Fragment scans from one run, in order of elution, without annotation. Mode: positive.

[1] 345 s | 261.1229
259.171 ... 69;
259.115 ... 92;
250.157 ... 88;
243.919 ... 61;
243.074 ... 78;
242.051 ... 56;
225.146 ... 68;
224.099 ... 78;
221.932 ... 57;
220.934 ... 92;
213.108 ... 56;
203.032 ... 57;
201.978 ... 56;
199.997 ... 58;
195.060 ... 57;
185.105 ... 68;
175.116 ... 69;
174.979 ... 54;
174.111 ... 72;
158.963 ... 60;
156.070 ... 68;
139.072 ... 72;
120.081 ... 100;
114.098 ... 82;
110.134 ... 60;
104.858 ... 58;
94.119 ... 83;
68.087 ... 60

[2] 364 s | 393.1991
382.689 ... 63;
381.222 ... 100;
378.162 ... 60;
374.433 ... 57;
370.698 ... 52;
369.879 ... 56;
369.209 ... 55;
357.196 ... 48;
349.694 ... 69;
349.180 ... 70;
348.067 ... 66;
345.042 ... 49;
342.150 ... 52;
327.106 ... 48;
325.140 ... 56;
295.250 ... 73;
292.364 ... 58;
292.010 ... 51;
284.062 ... 47;
282.123 ... 62;
273.178 ... 73;
270.157 ... 62;
235.119 ... 56;
199.109 ... 62;
198.110 ... 48;
188.096 ... 56;
147.110 ... 54;
136.059 ... 49

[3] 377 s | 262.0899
245.891 ... 16;
245.083 ... 21;
235.079 ... 23;
235.033 ... 25;
221.103 ... 18;
219.121 ... 18;
219.088 ... 43;
218.153 ... 31;
218.080 ... 20;
217.081 ... 100;
210.100 ... 19;
208.068 ... 20;
195.057 ... 17;
190.061 ... 26;
188.776 ... 15;
182.058 ... 19;
171.029 ... 16;
162.116 ... 16;
148.012 ... 19;
141.075 ... 21;
134.947 ... 16;
130.046 ... 21;
123.037 ... 16;
55.924 ... 23;
52.072 ... 23

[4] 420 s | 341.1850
339.179 ... 66;
326.174 ... 62;
324.193 ... 65;
305.133 ... 100;
299.186 ... 49;
297.017 ... 42;
291.085 ... 75;
285.133 ... 58;
267.093 ... 63;
251.228 ... 72;
229.983 ... 73;
226.998 ... 66;
211.041 ... 72;
206.941 ... 63;
174.051 ... 52;
156.909 ... 56;
149.054 ... 51;
134.055 ... 70;
131.067 ... 63

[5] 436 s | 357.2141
355.207 ... 46;
328.126 ... 42;
326.081 ... 40;
325.858 ... 42;
323.255 ... 46;
323.112 ... 39;
319.085 ... 36;
315.045 ... 37;
314.946 ... 39;
306.142 ... 40;
294.119 ... 37;
289.946 ... 38;
273.076 ... 37;
265.107 ... 46;
262.082 ... 42;
249.176 ... 39;
248.278 ... 52;
226.025 ... 41;
225.082 ... 48;
207.056 ... 53;
203.012 ... 44;
200.130 ... 46;
197.072 ... 37;
187.106 ... 41;
161.991 ... 43;
128.071 ... 100;
115.065 ... 48;
66.063 ... 42

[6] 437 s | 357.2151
355.257 ... 59;
355.209 ... 100;
354.969 ... 39;
349.929 ... 58;
336.394 ... 40;
333.654 ... 43;
313.123 ... 40;
293.198 ... 55;
291.782 ... 46;
291.048 ... 39;
279.139 ... 45;
271.890 ... 54;
271.071 ... 46;
261.129 ... 52;
252.758 ... 46;
230.152 ... 39;
230.104 ... 46;
211.132 ... 48;
205.924 ... 47;
190.866 ... 52;
167.085 ... 39;
148.050 ... 57;
128.074 ... 50;
127.996 ... 65;
127.070 ... 64;
110.071 ... 38;
106.848 ... 55;
83.080 ... 42

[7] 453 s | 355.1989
353.193 ... 100;
346.133 ... 35;
333.131 ... 42;
327.192 ... 31;
322.389 ... 37;
321.886 ... 33;
313.880 ... 35;
306.375 ... 49;
302.881 ... 38;
295.192 ... 38;
275.116 ... 38;
263.198 ... 29;
226.076 ... 38;
185.119 ... 36;
185.069 ... 40;
167.010 ... 30;
165.975 ... 41;
164.923 ... 31;
156.885 ... 29;
156.083 ... 29;
140.055 ... 30;
136.077 ... 46;
133.982 ... 44;
117.075 ... 32;
113.033 ... 30;
110.073 ... 29;
109.096 ... 43;
63.022 ... 35

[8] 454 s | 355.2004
353.192 ... 100;
353.122 ... 44;
343.174 ... 47;
331.291 ... 40;
326.052 ... 36;
325.711 ... 35;
320.003 ... 43;
318.147 ... 36;
317.179 ... 37;
297.199 ... 37;
294.143 ... 36;
288.916 ... 36;
284.898 ... 42;
280.054 ... 38;
276.200 ... 37;
266.012 ... 60;
262.969 ... 46;
256.901 ... 49;
228.052 ... 40;
220.928 ... 36;
216.188 ... 39;
197.903 ... 35;
197.097 ... 43;
191.075 ... 38;
187.144 ... 41;
166.106 ... 37;
144.043 ... 34;
99.945 ... 36

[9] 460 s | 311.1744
309.156 ... 71;
309.128 ... 57;
308.745 ... 67;
294.812 ... 57;
291.102 ... 67;
263.143 ... 90;
249.059 ... 100;
236.074 ... 84;
212.084 ... 75;
193.210 ... 82;
179.086 ... 92;
168.872 ... 59;
166.984 ... 82;
159.118 ... 97;
156.952 ... 66;
141.103 ... 84;
136.075 ... 74;
133.096 ... 59;
113.069 ... 64

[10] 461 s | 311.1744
309.165 ... 90;
309.134 ... 100;
295.201 ... 59;
293.173 ... 52;
292.074 ... 55;
290.886 ... 55;
277.176 ... 65;
272.901 ... 63;
271.932 ... 79;
271.283 ... 56;
271.250 ... 49;
263.062 ... 65;
259.173 ... 76;
229.795 ... 58;
227.112 ... 82;
223.107 ... 59;
183.786 ... 51;
168.903 ... 55;
163.110 ... 59;
158.025 ... 63;
141.022 ... 53;
134.104 ... 86;
129.857 ... 56;
116.019 ... 63;
105.072 ... 59

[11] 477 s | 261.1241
259.260 ... 44;
259.117 ... 66;
259.077 ... 71;
241.079 ... 49;
239.965 ... 57;
239.026 ... 59;
230.043 ... 51;
222.048 ... 100;
221.956 ... 49;
221.079 ... 65;
221.016 ... 58;
217.028 ... 71;
215.021 ... 44;
205.125 ... 59;
205.081 ... 48;
204.962 ... 81;
197.959 ... 72;
195.093 ... 48;
176.956 ... 46;
176.044 ... 82;
175.851 ... 71;
175.008 ... 44;
170.118 ... 51;
163.111 ... 51;
151.068 ... 59;
149.076 ... 63;
119.079 ... 46;
97.130 ... 58

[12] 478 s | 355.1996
353.192 ... 100;
353.136 ... 11;
343.203 ... 10;
330.062 ... 12;
329.135 ... 10;
327.653 ... 10;
311.049 ... 21;
291.167 ... 9;
283.123 ... 10;
282.112 ... 9;
279.138 ... 12;
269.107 ... 13;
266.089 ... 10;
264.018 ... 11;
253.996 ... 9;
251.168 ... 11;
250.062 ... 11;
236.944 ... 11;
210.961 ... 10;
197.145 ... 10;
183.147 ... 12;
168.094 ... 9;
163.120 ... 14;
140.871 ... 11;
110.071 ... 10;
103.904 ... 10;
99.880 ... 9;
71.990 ... 11

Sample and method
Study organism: Microbial and fungal isolates from lichen
Instrument: maXis
Sample: material: agar culture extract
Dataset: Lichen isolates
